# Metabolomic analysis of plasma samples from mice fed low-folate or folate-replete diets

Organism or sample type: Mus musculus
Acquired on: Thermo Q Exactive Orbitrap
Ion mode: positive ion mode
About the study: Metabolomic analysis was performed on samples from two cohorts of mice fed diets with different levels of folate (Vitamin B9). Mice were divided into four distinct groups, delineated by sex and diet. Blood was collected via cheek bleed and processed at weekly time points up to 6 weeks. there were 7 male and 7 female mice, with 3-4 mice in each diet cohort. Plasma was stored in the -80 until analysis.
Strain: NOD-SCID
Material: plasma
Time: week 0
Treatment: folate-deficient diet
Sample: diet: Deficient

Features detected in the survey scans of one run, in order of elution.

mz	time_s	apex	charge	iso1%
689.557	107	5.2e5	-	-
361.200	107	4.5e5	-	-
301.216	107	4.5e5	-	-
772.617	107	4.4e5	-	-
255.251	107	3.2e5	-	-
281.174	108	1.1e6	-	-
327.008	108	9.2e5	-	-
315.174	108	8.8e5	-	-
295.226	108	5.5e5	-	-
166.063	108	5.4e5	-	-
130.086	108	4.0e5	-	-
743.576	108	3.7e5	-	-
163.133	108	3.2e5	-	-
189.148	109	1.0e6	-	-
484.330	109	3.7e5	-	-
175.148	109	3.3e5	-	-
140.107	109	2.6e5	-	-
184.069	110	9.0e5	-	-
193.122	110	6.3e5	-	-
427.360	110	4.9e5	-	-
86.727	110	4.5e5	-	-
97.101	112	7.4e5	-	-
509.342	112	6.2e5	-	-
814.685	112	6.0e5	-	-
163.075	112	6.0e5	-	-
229.199	112	5.8e5	-	-
187.126	112	3.7e5	-	-
398.326	113	8.7e5	-	-
80.049	113	8.0e5	-	-
272.185	113	7.4e5	-	-
130.083	113	6.5e5	-	-
265.180	113	6.4e5	-	-
263.164	113	5.4e5	-	-
87.173	113	4.6e5	-	-
192.138	113	4.3e5	-	-
87.044	113	3.5e5	-	-
527.296	114	1.1e6	-	-
151.112	114	1.1e6	-	-
158.154	114	9.9e5	-	-
608.385	114	9.9e5	1	35
84.507	114	9.6e5	-	-
496.051	114	9.3e5	-	-
479.296	114	9.1e5	-	-
811.665	114	8.2e5	1	48
520.026	114	7.2e5	-	-
572.371	114	6.9e5	-	-
425.345	114	6.3e5	-	-
251.128	114	6.2e5	-	-
672.407	114	5.9e5	-	-
101.096	114	5.5e5	-	-
536.371	114	5.2e5	-	-
214.180	114	4.5e5	-	-
506.323	114	4.2e5	-	-
113.060	114	3.9e5	-	-
119.085	114	3.2e5	-	-
104.105	115	8.4e5	-	-
510.390	115	6.9e5	-	-
104.107	115	6.3e5	-	-
240.159	115	5.7e5	-	-
221.153	115	5.7e5	-	-
211.133	115	5.6e5	-	-
135.080	115	4.8e5	-	-
478.311	115	4.2e5	-	-
207.159	115	3.6e5	-	-
251.164	115	3.3e5	-	-
272.222	116	8.1e5	-	-
480.344	116	6.7e5	-	-
71.072	116	5.0e5	-	-
258.110	116	4.7e5	-	-
628.536	116	3.3e5	-	-
696.436	116	3.2e5	-	-
84.508	117	1.1e6	-	-
813.680	117	1.1e6	-	-
163.133	117	9.4e5	-	-
323.058	117	8.2e5	-	-
496.638	117	8.0e5	-	-
124.083	117	7.7e5	-	-
503.296	117	7.5e5	-	-
508.376	117	7.0e5	-	-
828.610	117	5.0e5	-	-
636.555	117	4.2e5	-	-
207.138	117	2.4e5	-	-
225.112	118	9.8e5	-	-
368.279	118	8.1e5	-	-
540.366	118	7.6e5	-	-
520.658	118	7.1e5	-	-
520.287	118	6.9e5	-	-
181.086	118	6.4e5	-	-
566.322	118	5.4e5	-	-
123.080	118	5.1e5	-	-
628.381	118	4.8e5	-	-
84.620	118	3.5e5	-	-
553.405	120	9.1e5	-	-
235.133	120	7.6e5	-	-
506.360	120	5.6e5	-	-
560.328	120	5.1e5	-	-
240.232	120	4.2e5	-	-
464.282	120	3.3e5	-	-
459.279	120	3.2e5	-	-
496.388	121	9.4e5	-	-
340.084	121	7.0e5	-	-
394.185	121	5.1e5	-	-
371.326	121	4.5e5	-	-
272.258	121	4.2e5	-	-
86.095	121	4.1e5	-	-
233.102	121	3.4e5	-	-
993.675	121	3.0e5	-	-
214.143	121	2.3e5	-	-
166.144	122	1.1e6	-	-
344.279	122	1.0e6	-	-
415.253	122	1.0e6	-	-
184.069	122	6.2e5	-	-
183.101	122	4.6e5	-	-
234.149	122	3.6e5	-	-
179.128	123	1.1e6	-	-
216.196	123	9.2e5	-	-
410.180	123	4.9e5	-	-
538.424	123	2.8e5	-	-
117.070	123	2.8e5	-	-
428.373	123	2.4e5	-	-
208.169	124	1.1e6	-	-
84.508	124	6.9e5	-	-
209.153	124	6.1e5	-	-
138.128	124	3.5e5	-	-
552.329	124	3.4e5	-	-
193.143	125	1.1e6	-	-
163.148	125	8.2e5	-	-
181.159	125	6.7e5	-	-
342.263	125	5.5e5	-	-
253.154	125	4.7e5	-	-
194.085	125	4.6e5	-	-
124.112	125	4.1e5	-	-
121.101	125	2.9e5	-	-
299.139	125	2.9e5	-	-
277.181	126	1.0e6	-	-
158.117	126	8.5e5	-	-
316.248	126	5.7e5	-	-
428.301	128	1.1e6	-	-
157.083	128	8.6e5	-	-
107.070	128	8.2e5	-	-
281.149	128	6.1e5	-	-
434.238	128	5.4e5	-	-
169.086	128	2.3e5	-	-
593.333	129	1.2e6	1	52
462.267	129	8.9e5	-	-
167.107	129	5.5e5	-	-
384.273	129	5.0e5	-	-
86.060	129	4.9e5	-	-
386.290	129	4.7e5	-	-
238.144	129	4.5e5	-	-
115.075	129	3.5e5	-	-
591.317	129	2.7e5	-	-
290.232	130	7.3e5	-	-
240.159	130	6.7e5	-	-
106.086	130	6.6e5	-	-
223.169	130	5.9e5	-	-
109.101	130	5.2e5	-	-
166.159	130	5.2e5	-	-
265.164	130	5.1e5	-	-
270.170	130	4.7e5	-	-
123.117	130	4.5e5	-	-
241.179	130	4.0e5	-	-
118.065	130	4.0e5	-	-
384.221	130	3.4e5	-	-
102.090	130	3.3e5	-	-
181.086	130	3.2e5	-	-
236.139	130	2.9e5	-	-
149.132	130	2.5e5	-	-
153.091	130	2.4e5	-	-
426.320	131	1.2e6	-	-
283.190	131	1.1e6	-	-
209.117	131	1.1e6	-	-
287.232	131	1.0e6	-	-
446.259	131	8.7e5	-	-
402.232	131	8.2e5	-	-
192.159	131	7.5e5	-	-
373.273	131	6.3e5	-	-
202.107	131	6.0e5	-	-
128.107	131	5.8e5	-	-
216.123	131	5.2e5	-	-
382.271	131	4.8e5	-	-
221.138	131	4.8e5	-	-
85.065	131	4.4e5	-	-
286.201	131	4.3e5	-	-
911.976	131	3.7e5	2	95
231.170	131	3.7e5	-	-
202.144	131	3.5e5	-	-
170.154	131	3.1e5	-	-
181.122	131	3.1e5	-	-
193.122	131	2.5e5	-	-
92.044	131	2.3e5	-	-
788.927	131	2.1e5	-	-
448.217	132	9.8e5	-	-
92.008	132	6.1e5	-	-
189.113	132	5.9e5	-	-
92.045	132	4.5e5	-	-
358.207	132	3.9e5	-	-
200.128	132	3.2e5	-	-
213.113	132	2.6e5	-	-
413.212	132	2.3e5	-	-
